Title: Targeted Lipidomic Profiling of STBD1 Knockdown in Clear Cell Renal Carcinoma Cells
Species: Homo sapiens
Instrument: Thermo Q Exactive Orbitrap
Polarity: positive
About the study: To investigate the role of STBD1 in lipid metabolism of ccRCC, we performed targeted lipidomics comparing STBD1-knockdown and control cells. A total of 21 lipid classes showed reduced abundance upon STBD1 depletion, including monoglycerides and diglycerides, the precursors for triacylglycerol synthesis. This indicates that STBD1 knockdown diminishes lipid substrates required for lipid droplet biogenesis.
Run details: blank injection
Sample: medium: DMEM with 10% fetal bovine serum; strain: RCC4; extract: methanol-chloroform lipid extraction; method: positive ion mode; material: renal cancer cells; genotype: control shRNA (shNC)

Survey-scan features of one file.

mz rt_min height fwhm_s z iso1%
330.264 16.97 2.2e4 8 - -
591.572 17.00 2.6e5 6 1 39
920.901 17.00 2.6e5 6 1 74
888.838 17.00 2.4e5 11 - -
894.885 17.00 2.0e5 5 - -
523.472 17.00 7.2e4 10 - -
970.879 17.00 6.9e4 8 1 63
549.488 17.00 6.2e4 8 - -
283.263 17.00 6.1e4 230 - -
535.509 17.00 5.6e4 8 - -
400.827 17.00 3.3e4 8 - -
213.112 17.00 3.2e4 40 - -
258.279 17.00 3.1e4 221 - -
311.258 17.00 2.5e4 8 - -
350.267 17.00 2.0e4 32 - -
893.793 17.03 1.2e5 13 1 49
615.572 17.03 3.7e4 8 - -
610.185 17.05 2.7e4 48 - -
380.337 17.05 2.3e4 14 - -
633.582 17.08 2.9e5 5 - -
927.778 17.08 2.8e5 6 1 55
1016.958 17.08 2.5e5 5 1 63
962.911 17.08 2.4e5 6 1 51
974.910 17.08 1.9e5 6 1 79
806.796 17.08 1.7e5 5 - -
914.854 17.08 1.7e5 8 1 47
1002.943 17.08 1.6e5 6 1 78
988.927 17.08 1.4e5 6 - -
631.566 17.08 9.3e4 6 - -
730.575 17.08 5.3e4 8 - -
318.300 17.08 3.9e4 191 - -
753.614 17.08 3.7e4 70 - -
280.235 17.08 3.7e4 53 - -
228.232 17.08 3.6e4 221 - -
249.185 17.08 3.5e4 65 - -
285.206 17.08 3.4e4 221 - -
477.380 17.08 2.7e4 60 - -
297.206 17.08 2.6e4 19 - -
243.159 17.08 2.4e4 152 - -
258.097 17.08 1.8e4 14 - -
936.893 17.10 4.2e5 6 1 63
976.926 17.10 4.1e5 6 1 62
851.826 17.10 4.1e5 6 - -
948.894 17.10 3.9e5 6 1 68
577.555 17.10 3.2e5 6 1 40
881.801 17.10 2.4e5 6 - -
551.540 17.10 2.4e5 6 - -
966.885 17.10 2.3e5 6 1 69
855.778 17.10 2.0e5 6 1 80
824.806 17.10 1.9e5 6 1 47
945.825 17.10 1.9e5 6 1 63
876.839 17.10 1.9e5 8 1 60
829.762 17.10 9.9e4 6 - -
220.205 17.10 9.8e4 8 - -
989.851 17.10 9.3e4 13 1 67
751.562 17.10 8.7e4 230 - -
552.608 17.10 7.8e4 5 - -
241.216 17.10 7.1e4 183 - -
328.256 17.10 6.3e4 11 - -
394.353 17.10 5.9e4 105 - -
718.738 17.10 5.8e4 34 - -
971.841 17.10 5.3e4 8 - -
313.237 17.10 5.3e4 230 - -
276.196 17.10 5.2e4 221 - -
483.408 17.10 5.2e4 216 - -
272.258 17.10 5.0e4 8 - -
314.277 17.10 4.7e4 254 - -
262.253 17.10 4.6e4 27 - -
227.200 17.10 4.5e4 211 - -
425.366 17.10 4.5e4 11 - -
615.487 17.10 4.2e4 62 - -
408.369 17.10 4.0e4 98 - -
541.451 17.10 3.9e4 31 - -
453.398 17.10 3.7e4 37 - -
685.551 17.10 3.7e4 47 - -
363.310 17.10 3.6e4 26 - -
562.403 17.10 3.4e4 42 - -
421.353 17.10 3.3e4 34 - -
239.200 17.10 3.3e4 222 - -
688.520 17.10 3.2e4 14 - -
217.195 17.10 3.2e4 217 - -
307.190 17.10 3.2e4 24 - -
225.185 17.10 3.0e4 52 - -
222.149 17.10 3.0e4 32 - -
681.484 17.10 2.9e4 48 - -
253.180 17.10 2.9e4 105 - -
237.148 17.10 2.7e4 11 - -
369.264 17.10 2.3e4 11 - -
1010.909 17.13 1.7e5 10 1 63
859.932 17.13 8.6e4 8 1 67
299.222 17.13 3.9e4 224 - -
270.243 17.13 3.5e4 31 - -
432.238 17.13 3.3e4 152 - -
201.148 17.13 3.1e4 48 - -
443.421 17.13 2.3e4 47 - -
296.258 17.13 2.2e4 11 - -
211.133 17.13 2.0e4 75 - -
1036.927 17.16 1.1e5 8 1 77
972.896 17.18 2.2e5 6 1 74
951.836 17.18 1.3e5 6 - -
